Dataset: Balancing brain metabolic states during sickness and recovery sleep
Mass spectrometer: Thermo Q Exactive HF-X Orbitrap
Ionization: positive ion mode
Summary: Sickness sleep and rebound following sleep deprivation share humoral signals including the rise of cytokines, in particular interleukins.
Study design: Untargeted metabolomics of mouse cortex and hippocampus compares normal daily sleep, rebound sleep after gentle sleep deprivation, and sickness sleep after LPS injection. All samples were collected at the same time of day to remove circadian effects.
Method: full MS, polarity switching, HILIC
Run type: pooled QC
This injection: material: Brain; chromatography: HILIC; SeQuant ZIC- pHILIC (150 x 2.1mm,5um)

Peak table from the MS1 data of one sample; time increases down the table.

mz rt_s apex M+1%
90.0549 495 6.3e5 -
193.0536 495 4.5e5 23
254.9483 495 2.8e5 -
406.1313 495 2.6e5 -
132.1019 496 3.5e6 -
176.9712 496 2.8e6 -
134.0811 496 1.5e6 -
193.9978 496 1.0e6 -
240.1076 496 3.2e5 -
384.1495 496 3.1e5 -
346.1062 496 3.0e5 -
263.0734 497 2.9e6 8
308.0907 497 2.4e6 -
364.1168 497 1.6e6 -
212.0893 497 1.2e6 -
187.0600 497 1.0e6 -
298.0392 497 8.2e5 -
223.0811 497 6.8e5 -
198.9531 497 6.4e5 -
169.0495 497 5.9e5 -
233.1494 497 4.3e5 -
205.0706 497 3.3e5 -
127.0389 497 2.9e5 -
376.0166 497 2.9e5 -
279.0473 497 2.6e5 -
212.0985 498 2.4e6 -
290.1342 498 1.8e6 14
212.1018 498 1.2e6 -
199.0212 498 7.6e5 -
156.0291 498 3.6e5 -
302.9946 498 3.0e5 -
255.0164 498 2.8e5 -
132.1019 499 3.5e6 6
97.0284 499 7.4e5 -
168.0766 499 6.8e5 -
276.9983 499 2.9e5 -
263.0021 499 2.8e5 -
107.0653 500 4.7e6 -
265.0850 500 2.3e6 11
78.0671 500 2.0e6 -
212.1196 500 1.1e6 -
360.1494 500 1.1e6 12
361.0566 500 7.1e5 -
480.1147 500 5.6e5 -
383.0385 500 4.1e5 -
389.1036 500 3.2e5 -
116.1433 500 3.1e5 -
166.0862 500 2.9e5 -
194.0659 501 1.9e6 -
95.0127 501 1.0e6 -
84.0444 501 7.0e5 -
574.0939 501 6.9e5 23
129.0181 501 6.4e5 -
301.1077 501 4.1e5 -
304.0830 501 3.9e5 -
309.0939 501 3.8e5 -
220.0814 501 3.5e5 -
212.0796 501 3.1e5 -
148.0039 502 2.1e6 -
296.0972 502 1.5e6 11
212.1009 502 1.5e6 -
212.0689 502 9.8e5 -
121.0625 502 5.2e5 -
203.1390 502 4.7e5 -
106.0862 502 2.9e5 -
212.1129 502 2.8e5 -
122.0812 504 4.3e6 -
143.0485 504 2.6e6 -
118.1226 504 2.2e6 8
124.0727 504 2.0e6 -
245.0800 504 1.9e6 -
120.0681 504 1.3e6 -
141.0182 504 7.0e5 -
398.0328 504 4.8e5 -
250.0905 504 4.6e5 -
304.1499 504 4.1e5 -
124.0790 504 3.7e5 -
120.0698 504 3.3e5 -
301.9856 504 3.2e5 -
182.1903 504 2.6e5 -
170.0576 505 3.3e6 -
120.0550 505 1.2e6 -
773.0763 505 1.1e6 -
276.1915 505 7.2e5 -
523.0474 505 6.5e5 -
495.1091 505 5.9e5 -
620.1235 505 5.0e5 -
85.0284 505 4.4e5 -
552.0827 505 4.4e5 -
198.0972 506 2.9e6 -
212.0898 506 1.3e6 -
212.0706 506 1.1e6 -
199.1691 506 8.1e5 -
178.0426 506 5.1e5 -
247.1286 506 4.5e5 -
250.0854 506 3.4e5 -
155.0702 506 3.2e5 -
170.0577 507 5.9e6 -
241.1294 507 3.7e6 13
122.0811 507 3.6e6 -
125.0711 507 2.0e6 -
212.1212 507 8.4e5 -
215.0941 507 5.7e5 -
212.1045 507 3.9e5 -
205.1183 507 3.8e5 -
185.1536 507 3.2e5 -
191.1026 508 5.8e6 7
98.9840 508 1.5e6 -
442.1276 508 1.4e6 -
813.6015 508 1.2e6 -
753.0904 508 6.7e5 -
751.5947 508 5.2e5 -
119.0855 508 3.5e5 -
876.1092 509 2.1e6 50
124.9998 510 5.0e6 14
174.0873 510 2.2e6 -
393.0771 510 2.1e6 -
364.0803 510 7.2e5 -
689.0878 510 5.2e5 -
259.1069 511 5.9e6 -
258.0972 511 5.2e6 -
108.0113 511 4.4e6 -
126.0254 511 3.2e6 -
751.0941 511 3.1e6 39
233.1132 511 2.1e6 -
688.5868 511 1.8e6 -
86.0963 511 1.5e6 -
697.1000 511 1.2e6 -
698.0996 511 1.1e6 -
939.6139 511 9.3e5 -
469.1973 511 9.0e5 -
159.0652 511 4.4e5 -
518.0921 513 1.5e6 -
768.1210 513 1.4e6 -
378.0466 513 1.0e6 -
240.0995 513 9.9e5 -
814.5998 513 9.4e5 -
878.1056 513 9.0e5 -
361.0869 514 4.0e6 -
261.6045 514 3.6e6 -
283.1097 514 3.3e6 -
127.0190 514 2.9e6 -
259.0784 514 1.3e6 -
126.4344 514 7.3e5 -
125.6115 514 6.4e5 -
515.2125 515 3.9e6 22
98.9842 515 3.4e6 -
259.3198 515 2.6e6 -
256.9084 515 2.4e6 -
262.6046 515 1.8e6 -
634.5930 515 1.2e6 -
938.6152 515 9.1e5 -
643.1058 515 8.3e5 -
86.0964 516 1.8e6 -
446.1588 516 1.5e6 -
71.0724 516 5.3e5 -
336.0870 517 3.8e6 -
131.6353 518 2.0e6 -
88.1121 518 7.3e5 -
247.1667 518 5.9e5 -
389.1790 519 5.8e6 -
230.0956 520 5.0e6 -
215.0696 520 3.7e6 -
72.0553 523 2.2e6 -
94.0621 523 1.6e6 -
264.1430 524 3.3e6 -
132.5204 524 1.8e6 -
65.7858 525 1.5e6 -
87.0168 525 1.4e6 -
238.9652 525 1.2e6 -
65.7854 526 1.6e6 -
87.0787 527 3.1e6 -
115.0502 528 2.4e6 -
343.1641 529 4.0e6 -
349.0669 529 2.7e6 -
87.0161 529 1.9e6 -
370.0515 529 1.4e6 -
132.5189 530 4.6e6 -
131.6366 530 4.2e6 -
88.1120 530 1.2e6 -
83.0603 531 5.0e6 -
261.1442 531 3.5e6 -
110.0270 531 2.3e6 -
255.1448 531 2.1e6 -
655.1535 531 1.4e6 -
112.9997 534 1.6e6 -
290.0802 534 1.4e6 -
519.1782 534 1.2e6 -
304.1138 534 8.2e5 -
127.1116 534 6.5e5 -
309.0886 535 3.3e6 -
189.1232 535 2.1e6 -
291.0642 535 1.9e6 -
120.0655 535 1.7e6 -
77.2722 535 5.4e5 -
233.0588 536 4.3e6 -
542.0678 536 4.2e6 22
77.0213 536 3.9e6 -
77.0220 536 3.1e6 -
162.0218 536 2.0e6 -
